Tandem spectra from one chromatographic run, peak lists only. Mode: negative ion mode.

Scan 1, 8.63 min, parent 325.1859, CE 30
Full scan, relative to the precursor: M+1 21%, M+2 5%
103.9192 = 7; 134.9870 = 15; 174.9563 = 6; 178.9773 = 17; 190.9226 = 8; 212.8784 = 6; 222.9117 = 6; 268.9199 = 6; 296.9139 = 7; 325.1854 = 100

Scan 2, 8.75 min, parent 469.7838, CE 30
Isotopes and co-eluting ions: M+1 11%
57.9918 = 48; 96.0187 = 58; 103.9187 = 77; 109.9934 = 45; 160.1970 = 51; 174.9553 = 100; 177.8031 = 63; 262.3278 = 53

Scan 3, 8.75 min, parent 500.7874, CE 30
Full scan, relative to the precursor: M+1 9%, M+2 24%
51.0773 = 42; 61.2793 = 38; 63.7412 = 41; 77.5736 = 44; 85.5739 = 42; 91.5738 = 100; 149.7082 = 45; 412.6122 = 54

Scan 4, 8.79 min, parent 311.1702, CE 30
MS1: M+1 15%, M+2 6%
79.9560 = 3; 102.9052 = 4; 146.9608 = 5; 174.9556 = 10; 183.0118 = 9; 187.8722 = 4; 198.0268 = 4; 263.2302 = 4; 275.8000 = 3; 311.1696 = 100

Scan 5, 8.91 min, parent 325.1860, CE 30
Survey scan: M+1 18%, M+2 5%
103.9190 = 7; 134.9867 = 7; 136.9084 = 6; 174.9560 = 6; 178.9777 = 14; 183.0118 = 7; 190.9224 = 6; 212.8790 = 9; 250.9071 = 8; 325.1857 = 100

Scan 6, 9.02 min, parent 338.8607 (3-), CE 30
90.9324 = 15; 91.5752 = 15; 102.9478 = 40; 103.9190 = 7; 146.9379 = 100; 147.9390 = 8; 190.9283 = 32; 191.9310 = 8; 299.6306 = 6; 735.3093 = 8

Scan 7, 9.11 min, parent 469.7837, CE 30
92.0545 = 47; 174.9553 = 100; 271.8417 = 52; 276.2007 = 44

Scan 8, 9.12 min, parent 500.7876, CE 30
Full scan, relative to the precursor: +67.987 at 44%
60.1757 = 27; 83.8027 = 26; 91.5716 = 49; 91.5778 = 100; 119.7893 = 27; 128.4012 = 30; 183.1543 = 34; 222.9326 = 29; 272.7100 = 36

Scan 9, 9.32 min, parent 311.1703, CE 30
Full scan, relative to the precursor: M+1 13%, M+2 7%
82.1057 = 3; 126.9195 = 3; 146.9606 = 4; 158.9783 = 6; 174.9559 = 9; 183.0119 = 6; 207.7702 = 3; 311.1700 = 100

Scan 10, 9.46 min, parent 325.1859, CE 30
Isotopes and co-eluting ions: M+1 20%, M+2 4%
108.9235 = 4; 134.9874 = 5; 178.9775 = 8; 183.0121 = 7; 210.9504 = 4; 212.8795 = 7; 228.9598 = 5; 234.9131 = 4; 250.9099 = 6; 325.1858 = 100

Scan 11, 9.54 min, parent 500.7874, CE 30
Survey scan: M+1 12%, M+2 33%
96.8674 = 67; 124.0720 = 77; 216.9628 = 76; 466.4587 = 100

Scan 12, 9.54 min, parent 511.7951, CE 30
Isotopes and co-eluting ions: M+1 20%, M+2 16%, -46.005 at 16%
57.0851 = 43; 93.1027 = 45; 108.9082 = 49; 132.0608 = 50; 146.9376 = 100; 155.9168 = 54; 427.0106 = 72; 468.6746 = 68

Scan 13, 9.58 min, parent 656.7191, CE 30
61.9197 = 62; 194.0677 = 82; 561.3416 = 86; 618.1478 = 100; 623.7870 = 78

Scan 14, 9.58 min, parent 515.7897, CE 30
67.2378 = 25; 91.5715 = 46; 91.5777 = 100; 106.5802 = 30; 123.8645 = 33; 138.5280 = 33; 144.2390 = 28; 152.6498 = 28; 275.3576 = 31; 444.9876 = 33

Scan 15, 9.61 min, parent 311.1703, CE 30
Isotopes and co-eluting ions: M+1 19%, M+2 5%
58.9285 = 3; 60.9038 = 3; 103.9193 = 3; 112.8610 = 3; 136.9084 = 5; 154.0907 = 3; 174.9562 = 7; 183.0121 = 6; 209.8905 = 3; 311.1697 = 100

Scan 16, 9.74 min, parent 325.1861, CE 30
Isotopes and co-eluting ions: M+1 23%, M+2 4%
103.9193 = 5; 108.9228 = 4; 134.9869 = 12; 178.9769 = 11; 183.0114 = 7; 206.9178 = 4; 212.8792 = 8; 250.9066 = 4; 305.0695 = 4; 325.1856 = 100

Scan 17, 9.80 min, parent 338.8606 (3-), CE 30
90.9324 = 9; 91.5739 = 11; 102.9477 = 41; 103.9191 = 14; 134.9223 = 9; 146.9378 = 100; 147.9403 = 7; 161.1572 = 6; 190.9280 = 29; 191.9458 = 7

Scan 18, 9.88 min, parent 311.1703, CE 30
73.0950 = 4; 88.9764 = 4; 103.9191 = 5; 111.9152 = 5; 115.9199 = 5; 146.9606 = 5; 172.8094 = 4; 174.9555 = 13; 183.0118 = 10; 311.1699 = 100

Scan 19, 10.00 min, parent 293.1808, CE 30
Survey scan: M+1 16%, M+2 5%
96.9592 = 41; 134.9860 = 3; 184.9822 = 3; 252.8564 = 3; 273.9120 = 3; 293.1804 = 100

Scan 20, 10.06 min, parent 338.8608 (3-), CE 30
90.9327 = 10; 91.5772 = 14; 102.9478 = 38; 103.9192 = 11; 146.9379 = 100; 147.9405 = 8; 190.9281 = 33; 191.9460 = 9; 512.3536 = 7; 868.2559 = 7

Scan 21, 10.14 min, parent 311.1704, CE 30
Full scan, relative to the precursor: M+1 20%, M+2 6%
146.8347 = 4; 146.9611 = 5; 158.9776 = 6; 174.9560 = 11; 183.0121 = 9; 311.1697 = 100

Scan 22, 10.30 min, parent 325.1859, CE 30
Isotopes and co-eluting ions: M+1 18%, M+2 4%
103.9190 = 3; 134.9870 = 2; 145.9407 = 2; 174.9550 = 2; 178.9776 = 4; 183.0113 = 6; 193.8602 = 2; 218.1187 = 2; 250.9081 = 2; 325.1854 = 100

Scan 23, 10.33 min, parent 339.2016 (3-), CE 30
90.9321 = 6; 91.5753 = 10; 102.9478 = 20; 134.9225 = 5; 146.9379 = 49; 147.9399 = 5; 163.0666 = 4; 190.9284 = 17; 304.3780 = 4; 339.2010 = 100

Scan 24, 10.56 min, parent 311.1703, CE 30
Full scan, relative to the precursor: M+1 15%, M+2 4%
103.9190 = 6; 136.9089 = 6; 146.9606 = 8; 158.9782 = 6; 174.9553 = 11; 183.0117 = 10; 191.7877 = 4; 199.8718 = 4; 220.1865 = 4; 311.1699 = 100

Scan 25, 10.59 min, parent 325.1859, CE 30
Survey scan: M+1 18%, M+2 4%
134.9868 = 5; 136.9087 = 2; 150.9255 = 2; 178.9773 = 5; 182.9559 = 2; 183.0119 = 5; 206.9175 = 2; 234.9131 = 2; 268.9196 = 2; 325.1854 = 100

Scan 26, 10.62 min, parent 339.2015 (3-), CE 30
91.5730 = 6; 91.5784 = 7; 102.9475 = 17; 103.9195 = 4; 146.9378 = 45; 147.9410 = 6; 190.9284 = 13; 339.2011 = 100; 384.1792 = 5; 710.4396 = 4

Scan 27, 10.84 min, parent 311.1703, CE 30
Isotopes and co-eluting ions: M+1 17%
59.9524 = 3; 75.0284 = 4; 103.9194 = 6; 146.9608 = 7; 174.9557 = 10; 183.0116 = 10; 311.1697 = 100

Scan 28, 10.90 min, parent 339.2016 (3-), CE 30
90.9323 = 8; 91.5758 = 10; 102.9477 = 16; 146.9378 = 43; 190.9283 = 9; 249.3381 = 4; 337.5825 = 5; 339.2014 = 100; 355.5251 = 4; 586.8885 = 4

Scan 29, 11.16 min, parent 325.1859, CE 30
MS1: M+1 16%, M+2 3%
134.9871 = 7; 136.9090 = 5; 178.9219 = 4; 178.9775 = 9; 183.0117 = 9; 190.9230 = 5; 212.8798 = 6; 240.9270 = 4; 268.9190 = 5; 325.1854 = 100

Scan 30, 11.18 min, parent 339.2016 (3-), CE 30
90.9322 = 7; 91.5742 = 8; 102.9476 = 16; 103.9191 = 5; 146.9380 = 45; 190.9273 = 14; 191.9301 = 3; 326.0404 = 3; 339.2013 = 100; 579.3377 = 4

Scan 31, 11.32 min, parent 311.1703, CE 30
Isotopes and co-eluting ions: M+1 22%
54.0484 = 3; 103.9194 = 4; 136.9086 = 6; 146.9604 = 8; 160.8337 = 4; 174.9555 = 15; 183.0122 = 11; 245.8793 = 4; 311.1699 = 100

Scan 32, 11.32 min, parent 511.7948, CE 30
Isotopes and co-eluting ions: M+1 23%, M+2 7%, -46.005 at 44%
62.0578 = 68; 270.0878 = 100; 366.0533 = 94; 384.4524 = 82; 467.0197 = 82

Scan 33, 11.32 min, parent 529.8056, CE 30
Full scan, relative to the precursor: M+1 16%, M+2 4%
62.9589 = 23; 91.5773 = 100; 109.2617 = 25; 134.3900 = 27; 143.4445 = 29; 146.9386 = 42; 317.5511 = 28; 323.6183 = 31; 483.6137 = 35

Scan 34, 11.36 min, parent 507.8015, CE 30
52.4118 = 27; 58.0326 = 26; 81.9206 = 26; 84.2329 = 32; 85.3269 = 25; 91.5729 = 100; 91.5790 = 56; 95.5883 = 28; 146.9379 = 32; 147.5456 = 34

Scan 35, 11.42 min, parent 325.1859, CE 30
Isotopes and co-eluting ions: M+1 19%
97.9761 = 4; 103.9191 = 9; 134.9875 = 8; 136.9081 = 6; 145.9408 = 6; 178.9770 = 14; 183.0118 = 10; 190.9225 = 6; 206.9184 = 6; 325.1855 = 100

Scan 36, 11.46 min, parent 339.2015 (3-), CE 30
90.9325 = 3; 91.5768 = 6; 102.9477 = 15; 103.9193 = 3; 146.9378 = 34; 183.0121 = 3; 190.9278 = 10; 339.2010 = 100; 615.4202 = 3; 721.4924 = 3

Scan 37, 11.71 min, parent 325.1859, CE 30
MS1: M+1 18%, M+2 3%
103.9192 = 9; 134.9873 = 9; 136.9094 = 5; 178.9773 = 10; 183.0115 = 11; 190.9233 = 5; 210.9496 = 7; 279.8589 = 8; 312.1252 = 5; 325.1858 = 100

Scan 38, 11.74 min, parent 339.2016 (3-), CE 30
90.9325 = 5; 91.5771 = 9; 102.9476 = 20; 146.9381 = 42; 190.9288 = 12; 221.4978 = 3; 339.2012 = 100; 399.9705 = 3; 457.6804 = 3; 893.8011 = 4

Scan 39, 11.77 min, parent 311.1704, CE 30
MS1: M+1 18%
61.9488 = 4; 76.0091 = 5; 118.9421 = 5; 136.9091 = 10; 146.9601 = 7; 158.9763 = 6; 174.9553 = 19; 183.0102 = 6; 260.0581 = 5; 311.1699 = 100

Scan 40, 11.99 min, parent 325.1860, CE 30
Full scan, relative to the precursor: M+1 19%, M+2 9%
103.9193 = 7; 134.9874 = 5; 136.9089 = 4; 178.9774 = 12; 206.9193 = 4; 210.9488 = 5; 212.8772 = 5; 250.9065 = 4; 268.9158 = 5; 325.1858 = 100

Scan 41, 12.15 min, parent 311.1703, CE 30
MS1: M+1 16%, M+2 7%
92.8819 = 5; 146.1407 = 4; 174.9555 = 24; 183.0118 = 7; 246.9544 = 5; 311.1700 = 100

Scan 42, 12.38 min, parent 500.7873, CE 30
146.9375 = 100; 178.0992 = 65; 202.2247 = 77; 212.0117 = 60; 283.9105 = 71; 323.8834 = 87

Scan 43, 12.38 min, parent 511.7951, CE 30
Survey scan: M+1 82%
52.7197 = 42; 64.7932 = 39; 91.5729 = 92; 91.5786 = 100; 108.7355 = 50; 146.9375 = 65; 190.9285 = 58; 322.9258 = 47

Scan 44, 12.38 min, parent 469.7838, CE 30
164.1553 = 48; 174.0380 = 48; 174.9557 = 100; 210.7878 = 55; 268.2153 = 51; 271.8406 = 64; 305.2103 = 50; 313.8569 = 54; 371.3758 = 55

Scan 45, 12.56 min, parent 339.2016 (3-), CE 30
74.5410 = 2; 77.1861 = 2; 91.5760 = 7; 102.9477 = 12; 146.9380 = 28; 183.0109 = 3; 190.9286 = 10; 339.2011 = 100; 457.4575 = 2; 914.9213 = 2

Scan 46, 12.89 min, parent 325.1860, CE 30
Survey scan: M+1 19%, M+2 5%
64.0732 = 4; 103.9193 = 5; 178.9773 = 7; 183.0116 = 6; 190.9216 = 5; 196.1840 = 5; 210.9496 = 9; 250.9090 = 5; 293.1175 = 5; 325.1860 = 100

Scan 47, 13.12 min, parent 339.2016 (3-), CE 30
90.9326 = 7; 91.5741 = 8; 91.5794 = 3; 92.0333 = 3; 102.9477 = 16; 146.9379 = 37; 190.9279 = 15; 339.2009 = 100; 366.6629 = 3; 905.3582 = 3

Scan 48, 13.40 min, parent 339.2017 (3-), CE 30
90.9324 = 8; 91.5731 = 9; 91.5791 = 7; 102.9476 = 15; 146.9378 = 56; 190.9285 = 19; 339.2010 = 100; 416.7456 = 6; 756.3613 = 5; 918.3383 = 5

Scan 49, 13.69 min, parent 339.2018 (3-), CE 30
91.5731 = 7; 91.5782 = 5; 102.9475 = 15; 103.9187 = 5; 146.9377 = 45; 190.9277 = 11; 295.3473 = 4; 303.9897 = 4; 339.2010 = 100; 511.0698 = 5

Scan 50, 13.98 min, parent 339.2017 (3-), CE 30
90.9325 = 7; 91.5729 = 5; 91.5776 = 9; 102.9476 = 29; 103.9190 = 6; 146.9381 = 66; 190.9281 = 20; 339.2011 = 100; 532.2359 = 5; 699.8081 = 6

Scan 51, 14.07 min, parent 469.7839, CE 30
58.0172 = 62; 95.0700 = 82; 103.9203 = 87; 351.3065 = 100; 430.8159 = 99

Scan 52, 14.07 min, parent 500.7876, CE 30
51.4532 = 23; 53.1808 = 24; 62.1491 = 21; 91.5768 = 100; 118.0159 = 23; 177.5320 = 31; 280.8700 = 44; 304.4218 = 27; 352.8537 = 69

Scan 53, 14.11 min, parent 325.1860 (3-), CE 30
91.5752 = 16; 178.9781 = 16; 212.8790 = 6; 234.9134 = 11; 250.9092 = 7; 268.9191 = 7; 279.8589 = 5; 325.1859 = 100; 427.6073 = 6; 645.1774 = 6

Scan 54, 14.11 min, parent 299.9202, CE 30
419.0265 = 70; 440.4287 = 70; 529.9355 = 72; 619.4224 = 82; 768.1478 = 82; 1700.5419 = 100; 1930.9401 = 93

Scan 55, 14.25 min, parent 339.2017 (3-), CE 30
91.5729 = 7; 91.5778 = 8; 102.9476 = 21; 103.9195 = 12; 146.9379 = 63; 190.9282 = 16; 193.8146 = 6; 196.8854 = 6; 268.4796 = 6; 339.2011 = 100

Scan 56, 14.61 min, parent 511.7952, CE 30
68.8902 = 55; 80.0328 = 62; 124.0813 = 70; 190.9281 = 100; 306.7920 = 73; 354.3723 = 70; 429.3625 = 76

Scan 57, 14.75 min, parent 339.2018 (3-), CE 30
90.9327 = 11; 91.5754 = 20; 102.9478 = 30; 104.5082 = 7; 146.9379 = 68; 154.8804 = 7; 190.9286 = 29; 191.1819 = 7; 339.2009 = 100; 746.4484 = 7

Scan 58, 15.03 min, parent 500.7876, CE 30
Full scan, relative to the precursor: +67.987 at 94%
74.9931 = 73; 89.9965 = 73; 211.2392 = 89; 322.0248 = 100

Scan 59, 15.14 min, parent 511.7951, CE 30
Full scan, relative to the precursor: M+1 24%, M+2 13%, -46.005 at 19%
53.5698 = 16; 67.0887 = 18; 91.5747 = 100; 111.7300 = 20; 124.9907 = 20; 131.3788 = 18; 173.2609 = 20; 190.9292 = 27

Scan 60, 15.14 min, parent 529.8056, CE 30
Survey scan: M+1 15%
117.1177 = 92; 215.7734 = 96; 276.0870 = 99; 309.1299 = 100

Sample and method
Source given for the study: Reticulitermes speratus
Mass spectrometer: Q Exactive
Run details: tissue: Queen food; organism: Reticulitermes speratus; isolate: QF_MT548
